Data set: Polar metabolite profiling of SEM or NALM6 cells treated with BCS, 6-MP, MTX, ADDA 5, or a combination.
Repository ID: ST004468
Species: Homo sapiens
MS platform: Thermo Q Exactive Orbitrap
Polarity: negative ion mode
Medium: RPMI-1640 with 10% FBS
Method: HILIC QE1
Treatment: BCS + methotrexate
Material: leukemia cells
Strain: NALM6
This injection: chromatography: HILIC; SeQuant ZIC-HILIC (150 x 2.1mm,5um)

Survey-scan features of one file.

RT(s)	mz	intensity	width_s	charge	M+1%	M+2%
295	449.075	4.6e5	16	-	-	-
295	139.998	4.2e5	13	-	-	-
297	154.058	2.1e6	16	-	-	-
297	379.979	1.4e6	13	-	-	-
297	148.044	1.3e6	21	-	-	-
297	261.062	7.6e5	13	-	-	-
297	125.047	7.0e5	18	-	-	-
297	171.030	6.3e5	19	-	-	-
297	212.075	5.6e5	16	-	-	-
297	165.067	4.4e5	26	-	-	-
299	212.057	5.2e6	22	1	9	-
299	249.062	1.8e6	21	1	14	-
299	390.038	4.5e5	11	-	-	-
300	138.002	7.0e6	19	-	-	-
300	203.083	1.1e6	24	-	-	-
300	460.901	6.8e5	11	-	-	-
300	233.972	4.4e5	5	-	-	-
302	83.025	9.4e5	50	-	-	-
302	177.031	5.1e5	18	-	-	-
303	214.120	7.8e5	16	-	-	-
303	201.088	5.9e5	26	-	-	-
308	366.971	1.6e6	42	-	-	-
308	245.972	7.0e6	3	1	10	-
308	233.031	6.9e6	16	1	12	-
308	364.991	6.7e6	3	1	19	9
308	586.993	3.9e6	10	1	25	-
308	625.950	3.4e6	3	1	32	14
308	136.041	3.2e6	22	1	6	-
308	426.938	2.9e6	6	-	-	-
308	416.948	2.8e6	4	-	-	-
308	641.945	2.6e6	3	1	26	-
308	391.034	2.5e6	3	-	-	-
308	277.944	2.1e6	4	-	-	-
308	380.987	1.9e6	7	-	-	-
308	410.961	1.9e6	3	1	14	-
308	214.072	1.8e6	14	-	-	-
308	261.967	1.7e6	3	-	-	-
308	152.035	1.5e6	27	-	-	-
308	379.979	1.4e6	6	-	-	-
308	309.985	1.2e6	3	-	-	-
308	257.993	1.1e6	4	-	-	-
308	306.020	1.0e6	4	1	24	-
308	244.974	9.3e5	3	-	-	-
308	814.919	9.2e5	11	-	-	-
308	201.982	8.4e5	10	-	-	-
308	295.885	7.5e5	5	-	-	-
308	398.957	7.5e5	3	-	-	-
308	305.052	7.5e5	10	-	-	-
308	319.004	7.1e5	11	-	-	-
308	307.004	7.0e5	4	-	-	-
308	230.982	7.0e5	3	-	-	-
308	343.967	6.2e5	3	-	-	-
308	365.975	6.2e5	3	-	-	-
308	378.971	6.0e5	13	-	-	-
308	233.972	5.8e5	6	-	-	-
308	157.123	5.7e5	26	-	-	-
308	306.967	5.7e5	5	-	-	-
308	274.980	5.6e5	4	-	-	-
308	294.994	5.5e5	3	-	-	-
308	108.046	5.4e5	14	-	-	-
308	584.977	4.9e5	3	-	-	-
308	262.989	4.7e5	5	-	-	-
308	257.964	4.7e5	5	-	-	-
308	91.727	4.4e5	10	-	-	-
313	128.035	5.5e6	6	-	-	-
313	272.003	3.4e6	16	1	14	-
313	260.987	9.2e5	3	-	-	-
313	780.949	5.4e5	11	-	-	-
313	834.904	5.4e5	11	-	-	-
313	163.077	4.4e5	14	-	-	-
315	350.010	1.9e6	11	-	-	-
315	458.903	1.2e6	3	1	18	-
315	277.944	7.6e5	5	-	-	-
315	794.937	6.3e5	13	-	-	-
315	291.975	5.4e5	4	-	-	-
315	394.924	4.8e5	4	-	-	-
316	172.958	5.3e5	8	-	-	-
316	349.014	4.9e5	13	-	-	-
319	367.007	8.0e5	5	-	-	-
319	349.014	4.6e5	5	-	-	-
321	272.003	3.3e6	4	1	13	-
321	350.976	3.0e6	5	-	-	-
321	229.987	2.7e6	4	-	-	-
321	99.009	2.0e6	5	-	-	-
321	351.012	1.5e6	5	-	-	-
321	275.980	1.2e6	4	-	-	-
321	112.988	8.2e5	6	-	-	-
321	319.004	7.2e5	3	1	18	-
321	293.176	5.6e5	3	-	-	-
321	98.743	5.3e5	6	-	-	-
321	231.990	5.1e5	5	-	-	-
321	247.046	4.7e5	3	-	-	-
321	217.035	4.3e5	8	-	-	-
324	391.034	7.0e6	3	1	16	-
324	726.995	3.9e6	10	-	-	-
324	382.966	3.8e6	3	-	-	-
324	276.988	3.7e6	3	-	-	-
324	272.003	3.1e6	4	-	-	-
324	555.021	3.0e6	3	-	-	-
324	586.993	2.8e6	3	-	-	-
324	381.982	2.7e6	3	1	19	-
324	229.987	2.3e6	3	-	-	-
324	289.038	2.2e6	3	-	-	-
324	394.993	2.2e6	3	1	13	-
324	350.009	2.1e6	4	-	-	-
324	284.846	2.0e6	3	-	-	-
324	217.021	1.8e6	6	-	-	-
324	537.010	1.6e6	3	-	-	-
324	316.040	1.5e6	3	-	-	-
324	379.979	1.4e6	3	-	-	-
324	373.023	1.3e6	3	-	-	-
324	380.987	1.2e6	3	-	-	-
324	319.004	1.0e6	3	-	-	-
324	625.950	1.0e6	3	-	-	-
324	246.024	9.6e5	3	-	-	-
324	187.022	9.6e5	6	-	-	-
324	371.875	9.1e5	3	-	-	-
324	306.020	8.5e5	3	1	19	-
324	261.010	7.9e5	3	-	-	-
324	226.997	7.8e5	5	-	-	-
324	474.959	7.7e5	3	1	45	-
324	410.961	7.3e5	3	1	24	-
324	378.971	7.0e5	3	-	-	-
324	373.872	6.1e5	3	-	-	-
324	337.013	5.4e5	3	-	-	-
324	553.006	5.3e5	4	-	-	-
324	249.062	5.1e5	3	-	-	-
324	367.007	5.1e5	4	-	-	-
324	366.987	5.0e5	3	-	-	-
324	409.044	4.9e5	5	-	-	-
324	377.054	4.9e5	3	-	-	-
324	761.967	4.8e5	6	-	-	-
324	288.041	4.6e5	3	-	-	-
324	349.014	4.6e5	3	-	-	-
324	351.979	4.5e5	3	-	-	-
324	427.940	4.4e5	3	-	-	-
324	390.050	4.3e5	6	-	-	-
324	307.004	4.2e5	3	-	-	-
329	111.009	6.7e6	10	-	-	-
331	135.030	3.0e6	24	-	-	-
331	130.087	2.1e6	27	-	-	-
331	349.014	6.2e5	5	-	-	-
331	134.047	6.2e5	31	-	-	-
331	367.007	5.4e5	11	-	-	-
331	139.989	4.3e5	10	-	-	-
332	335.017	6.8e6	10	-	-	-
332	85.030	6.6e6	22	-	-	-
332	390.038	6.0e6	5	-	-	-
332	276.988	5.4e6	5	1	10	-
332	586.993	5.3e6	3	1	21	-
332	426.938	5.3e6	3	1	14	9
332	409.044	4.4e6	10	-	-	-
332	138.002	4.3e6	8	-	-	-
332	350.009	4.1e6	3	1	39	-
332	217.021	3.8e6	24	-	-	-
332	383.047	3.7e6	3	-	-	-
332	373.022	3.4e6	3	1	14	-
332	155.993	3.4e6	16	1	6	-
332	226.997	3.4e6	3	-	-	-
332	245.972	3.3e6	3	1	9	9
332	260.993	3.1e6	10	-	-	-
332	316.040	3.1e6	3	1	11	-
332	284.845	3.1e6	4	-	-	-
332	272.003	3.0e6	6	1	16	-
332	289.038	2.6e6	3	1	6	-
332	144.997	2.6e6	11	-	-	-
332	350.976	2.3e6	5	1	14	11
332	212.057	2.3e6	11	-	-	-
332	246.023	2.1e6	3	1	10	-
332	106.996	2.1e6	16	-	-	-
332	229.987	2.0e6	5	-	-	-
332	286.843	2.0e6	3	-	-	-
332	364.053	1.9e6	3	1	16	-
332	306.020	1.9e6	6	1	6	-
332	167.994	1.8e6	10	-	-	-
332	302.985	1.8e6	3	-	-	-
332	379.979	1.7e6	3	-	-	-
332	261.010	1.7e6	5	1	14	-
332	381.982	1.6e6	8	1	27	-
332	245.016	1.6e6	13	-	-	-
332	416.948	1.6e6	12	1	20	-
332	553.006	1.4e6	6	-	-	-
332	380.987	1.3e6	5	-	-	-
332	305.052	1.3e6	7	-	-	-
332	229.977	1.2e6	3	-	-	-
332	474.960	1.2e6	3	1	14	25
332	365.036	1.2e6	3	-	-	-
332	408.048	1.1e6	3	-	-	-
332	228.993	1.0e6	4	-	-	-
332	410.960	1.0e6	3	1	6	-
332	371.874	1.0e6	5	-	-	-
332	288.041	9.9e5	3	-	-	-
332	390.050	9.6e5	3	-	-	-
332	384.962	9.6e5	3	-	-	-
332	319.003	9.4e5	3	-	-	-
332	378.971	9.3e5	3	-	-	-
332	201.982	8.9e5	5	-	-	-
332	189.004	8.9e5	10	-	-	-
332	372.026	8.1e5	3	-	-	-
332	169.008	8.0e5	47	-	-	-
